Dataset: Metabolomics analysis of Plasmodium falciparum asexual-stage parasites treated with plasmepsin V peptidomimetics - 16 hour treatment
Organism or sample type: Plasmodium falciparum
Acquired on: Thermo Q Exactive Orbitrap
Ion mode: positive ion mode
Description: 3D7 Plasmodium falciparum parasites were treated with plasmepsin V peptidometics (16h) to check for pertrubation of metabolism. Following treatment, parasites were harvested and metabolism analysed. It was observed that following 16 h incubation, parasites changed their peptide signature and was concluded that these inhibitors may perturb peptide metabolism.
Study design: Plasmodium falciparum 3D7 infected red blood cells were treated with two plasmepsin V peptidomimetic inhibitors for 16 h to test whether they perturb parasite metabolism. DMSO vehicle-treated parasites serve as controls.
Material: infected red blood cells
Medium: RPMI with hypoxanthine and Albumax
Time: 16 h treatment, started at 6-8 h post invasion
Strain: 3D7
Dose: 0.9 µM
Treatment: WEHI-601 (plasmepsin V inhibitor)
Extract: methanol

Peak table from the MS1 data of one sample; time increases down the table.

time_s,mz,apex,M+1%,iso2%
1049,484.116,1.5e5,26,-
1049,809.017,4.9e4,-,-
1049,670.085,4.5e4,-,-
1049,892.289,4.2e4,-,-
1049,669.078,3.8e4,-,-
1050,749.084,1.9e5,33,-
1050,673.093,1.0e5,37,14
1050,212.116,4.2e4,-,-
1051,347.166,2.1e5,21,-
1051,234.077,6.6e4,-,-
1051,788.040,4.2e4,-,-
1051,373.182,3.7e4,-,-
1051,277.730,3.7e4,-,-
1052,345.029,4.0e4,-,-
1053,97.991,1.7e5,-,-
1053,205.118,1.2e5,-,-
1055,319.160,1.5e5,29,-
1055,175.119,4.9e4,-,-
1055,435.331,3.9e4,-,-
1056,212.074,5.7e4,-,-
1056,224.956,5.4e4,-,-
1056,158.922,5.3e4,-,-
1059,187.000,1.3e5,-,-
1061,340.190,8.2e4,-,-
1061,340.315,5.7e4,-,-
1061,227.138,4.6e4,-,-
1061,112.931,4.4e4,-,-
1061,192.897,4.2e4,-,-
1063,230.853,4.9e4,-,-
1065,227.199,5.6e4,-,-
1065,351.249,4.3e4,-,-
1067,178.903,5.8e4,-,-
1067,212.078,3.6e4,-,-
1068,262.139,6.5e4,-,-
1069,136.931,4.9e4,-,-
1069,340.182,4.7e4,-,-
1070,508.002,1.3e5,13,-
1071,249.071,6.7e4,-,-
1072,217.950,5.5e4,-,-
1072,233.924,5.3e4,-,-
